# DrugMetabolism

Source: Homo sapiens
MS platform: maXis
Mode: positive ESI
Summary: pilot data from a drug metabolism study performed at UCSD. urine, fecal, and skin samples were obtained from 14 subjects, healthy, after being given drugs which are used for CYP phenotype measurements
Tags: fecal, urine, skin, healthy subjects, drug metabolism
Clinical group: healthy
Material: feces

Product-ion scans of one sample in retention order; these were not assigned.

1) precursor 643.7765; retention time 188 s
strong: m/z 149.060	564.891	639.974	641.005	641.165	641.360	643.773
medium: m/z 425.064	489.514	537.630

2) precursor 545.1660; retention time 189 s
strong: m/z 177.056	337.106
medium: m/z 178.058	191.159	197.093	233.071	256.912	338.110	477.451	542.646

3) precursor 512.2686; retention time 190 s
strong: m/z 414.303
medium: m/z 148.125	321.257	339.270	415.302
weak: m/z 133.095	195.037	318.199	373.002	409.061

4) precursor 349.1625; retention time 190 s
strong: m/z 349.164
medium: m/z 83.082	87.043	254.193	297.041	299.837	309.070	328.961	329.139	347.143

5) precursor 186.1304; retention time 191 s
strong: m/z 163.114
medium: m/z 85.032	99.060	127.092	145.104	158.992	164.117	181.133	186.130
weak: m/z 174.031

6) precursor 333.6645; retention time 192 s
strong: m/z 149.059
medium: m/z 150.061	262.146	324.662	325.161
weak: m/z 157.101	204.078	224.135	304.798	313.091

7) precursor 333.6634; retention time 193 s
strong: m/z 149.058
medium: m/z 206.824	242.055	253.133	324.655	333.663
weak: m/z 105.034	211.034	211.111	264.978

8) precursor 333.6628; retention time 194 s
strong: m/z 149.057
medium: m/z 105.030	150.065	325.158
weak: m/z 169.030	176.099	185.128	216.118	247.987	325.213

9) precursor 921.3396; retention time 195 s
strong: m/z 583.253	584.256	745.306	921.334
medium: m/z 274.302	297.125	528.634	746.320	759.294	760.297

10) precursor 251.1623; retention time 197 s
strong: m/z 251.163
weak: m/z 137.095	147.114	154.996	166.089	190.088	200.100	210.095	216.028	231.066

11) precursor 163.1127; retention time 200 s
strong: m/z 105.030	149.064
medium: m/z 76.992	83.085	122.042	131.061	137.056	140.059	151.066	163.111

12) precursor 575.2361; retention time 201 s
strong: m/z 337.106	365.139
medium: m/z 261.087	261.110	262.122	278.038	338.112
weak: m/z 439.127	539.136	575.241

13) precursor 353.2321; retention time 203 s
strong: m/z 353.233
weak: m/z 155.056	219.014	235.131	284.062	304.160	314.070	328.998	331.067	333.204

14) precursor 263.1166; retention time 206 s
strong: m/z 261.110	263.116
weak: m/z 178.116

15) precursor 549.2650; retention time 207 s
strong: m/z 337.109
medium: m/z 233.076	324.146	338.108	447.235	527.193	528.207	547.367	549.268
weak: m/z 253.045

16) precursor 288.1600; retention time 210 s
strong: m/z 203.071
medium: m/z 137.061	143.040	159.025	204.076	204.983	242.196
weak: m/z 115.045	161.062	210.033

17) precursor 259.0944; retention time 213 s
strong: m/z 259.097
weak: m/z 81.029	90.977	120.079	154.931	212.073	216.148	229.953	232.086	237.091

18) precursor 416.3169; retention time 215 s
strong: m/z 323.276	416.322
medium: m/z 76.037	252.163	324.281	341.280	342.287
weak: m/z 145.101	177.163	213.165

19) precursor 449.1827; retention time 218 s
strong: m/z 449.176
medium: m/z 263.118	447.243
weak: m/z 149.061	179.110	281.095	310.137	408.973	410.988	411.328

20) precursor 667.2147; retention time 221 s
strong: m/z 337.106	353.100
medium: m/z 338.108	354.100
weak: m/z 353.241	355.086	581.052	622.034	635.648

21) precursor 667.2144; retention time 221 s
strong: m/z 337.106	353.101
medium: m/z 338.108	354.104
weak: m/z 208.096	245.077	354.149	355.228	513.551	581.303

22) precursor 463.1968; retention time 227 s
strong: m/z 287.201	463.197
medium: m/z 191.108	205.121
weak: m/z 217.121	241.154	288.206	367.149	429.326	461.298

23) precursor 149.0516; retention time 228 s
strong: m/z 105.031

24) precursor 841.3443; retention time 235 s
strong: m/z 841.341
medium: m/z 281.156	429.252	511.804	686.188	721.301	781.309
weak: m/z 513.801	692.071	782.334

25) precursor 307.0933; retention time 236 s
strong: m/z 307.095
medium: m/z 298.122	305.165
weak: m/z 87.044	102.090	204.064	234.127	259.192	274.116	292.227

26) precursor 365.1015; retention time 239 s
strong: m/z 365.102
medium: m/z 243.098
weak: m/z 157.099	219.097	288.185	323.179	334.121	343.122	349.203	363.198

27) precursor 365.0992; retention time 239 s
strong: m/z 365.101
medium: m/z 139.070	180.990	215.017	232.086	234.147	257.123	282.235	305.159	319.152

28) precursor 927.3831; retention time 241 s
strong: m/z 927.381
medium: m/z 253.129	305.103	351.202	567.265	647.472	688.567	808.363	867.357	868.364

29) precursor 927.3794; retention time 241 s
strong: m/z 927.380
medium: m/z 305.190	337.112	355.115	807.346	867.365	868.340
weak: m/z 437.174	477.287	813.354

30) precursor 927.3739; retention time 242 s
strong: m/z 927.379
medium: m/z 369.212	864.948	867.354
weak: m/z 371.169	379.126	511.105	529.193	868.394	917.906

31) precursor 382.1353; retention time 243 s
strong: m/z 149.053	190.075	193.123	207.089	259.093	261.109	341.016	362.236	363.111	370.197

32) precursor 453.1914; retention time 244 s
strong: m/z 453.189
medium: m/z 197.039	357.281	394.784
weak: m/z 99.981	331.053	344.678	373.254	376.823	433.238

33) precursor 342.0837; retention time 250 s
strong: m/z 105.031	149.059	283.028
medium: m/z 239.001	265.017	284.031	342.083
weak: m/z 150.063	163.072	340.116

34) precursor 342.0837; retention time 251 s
strong: m/z 105.031	149.058	283.028
medium: m/z 106.034	150.063	238.999	265.016	285.028	340.116	342.085

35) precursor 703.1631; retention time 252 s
strong: m/z 407.058	701.374
medium: m/z 389.044	408.060	409.059	703.164
weak: m/z 390.051	391.037	425.071	539.318

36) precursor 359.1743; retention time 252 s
strong: m/z 359.175
medium: m/z 149.061	156.036	293.059	299.163
weak: m/z 137.132	278.147	306.087	311.070	337.206

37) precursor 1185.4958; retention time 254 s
strong: m/z 1185.486
medium: m/z 1125.473
weak: m/z 107.046	339.253	422.137	509.250	728.059	829.374	987.497	1065.457

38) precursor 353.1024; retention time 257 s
strong: m/z 233.079	353.102
medium: m/z 200.024	234.083	235.091	304.978	309.182	331.305	351.114	351.265

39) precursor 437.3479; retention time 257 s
strong: m/z 437.346
medium: m/z 153.012	175.126	199.176	259.170	334.032	357.387	366.050	380.853	435.217

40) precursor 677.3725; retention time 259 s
strong: m/z 677.371
medium: m/z 337.105	365.137
weak: m/z 154.090	166.086	347.164	366.138	367.139	515.322	674.859

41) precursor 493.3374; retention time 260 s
strong: m/z 184.074
medium: m/z 239.236	313.276	314.276	331.287
weak: m/z 124.998	337.099	337.267	432.991	464.081

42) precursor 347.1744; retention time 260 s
strong: m/z 347.171
medium: m/z 156.038	266.171	293.061	311.063
weak: m/z 95.086	219.023	266.907	283.064	311.122

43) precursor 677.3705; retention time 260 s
strong: m/z 677.372
medium: m/z 337.107	351.123	365.136	366.137
weak: m/z 265.257	339.295	347.178	352.127	515.315

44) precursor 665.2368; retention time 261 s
strong: m/z 337.105	351.121
medium: m/z 338.112	352.126
weak: m/z 190.120	219.084	339.107	351.181	661.436	663.433

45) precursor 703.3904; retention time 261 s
strong: m/z 703.388
medium: m/z 102.068	223.097	337.105	396.152	537.111	642.316	644.008	700.280	700.318

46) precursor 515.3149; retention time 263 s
strong: m/z 459.249	515.317
medium: m/z 104.104	149.057	313.273	460.246	478.337	485.780
weak: m/z 184.074	513.313

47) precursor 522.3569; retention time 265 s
strong: m/z 184.073	522.360
medium: m/z 519.336	520.331
weak: m/z 155.098	160.108	184.008	195.102	321.070	477.225

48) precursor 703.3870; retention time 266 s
strong: m/z 703.393
medium: m/z 353.189	365.134	541.338	609.918	644.014	653.079	665.254	667.296	701.204

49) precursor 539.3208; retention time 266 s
strong: m/z 539.320
weak: m/z 174.073	175.154	387.073	439.290	458.732	522.375	536.254	537.239	537.289

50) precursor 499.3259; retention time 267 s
strong: m/z 184.073	496.340	497.342
medium: m/z 104.105	313.280	337.276	499.333
weak: m/z 185.083	459.256	474.273

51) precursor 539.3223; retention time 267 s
strong: m/z 539.317
medium: m/z 217.119	233.195	271.086	334.929	402.072	488.055	497.715	536.964	537.253

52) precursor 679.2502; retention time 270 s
strong: m/z 337.106	365.138
medium: m/z 338.111	366.143
weak: m/z 339.114

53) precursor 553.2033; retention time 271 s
strong: m/z 553.203
medium: m/z 149.059	333.094	551.319
weak: m/z 295.042	358.699	442.172	550.080	550.305	551.642

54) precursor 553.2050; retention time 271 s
strong: m/z 553.205
medium: m/z 551.317	551.566	551.659
weak: m/z 89.056	333.093	389.312	431.153	550.292	550.624

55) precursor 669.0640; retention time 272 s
strong: m/z 669.060
medium: m/z 102.066	133.084	165.089	166.089	243.157	335.164	667.064	667.414
weak: m/z 89.056

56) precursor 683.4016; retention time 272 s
strong: m/z 337.106	338.109	365.138	366.143	683.403
medium: m/z 133.085	339.111	367.141	680.463	681.738

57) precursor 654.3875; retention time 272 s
strong: m/z 337.109	654.383
medium: m/z 177.109	338.113	451.244	651.313	652.047	652.312	652.382	652.740

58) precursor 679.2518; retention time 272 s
strong: m/z 337.106	365.137
medium: m/z 338.108	366.140
weak: m/z 337.203	367.143

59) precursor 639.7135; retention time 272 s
strong: m/z 639.712
medium: m/z 637.362	637.714	638.047
weak: m/z 133.084	165.092	177.111	188.104	210.118	232.132

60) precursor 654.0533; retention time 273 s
strong: m/z 654.049
medium: m/z 177.115	337.106	652.049	652.401
weak: m/z 80.051	146.094	166.086	221.134	365.170
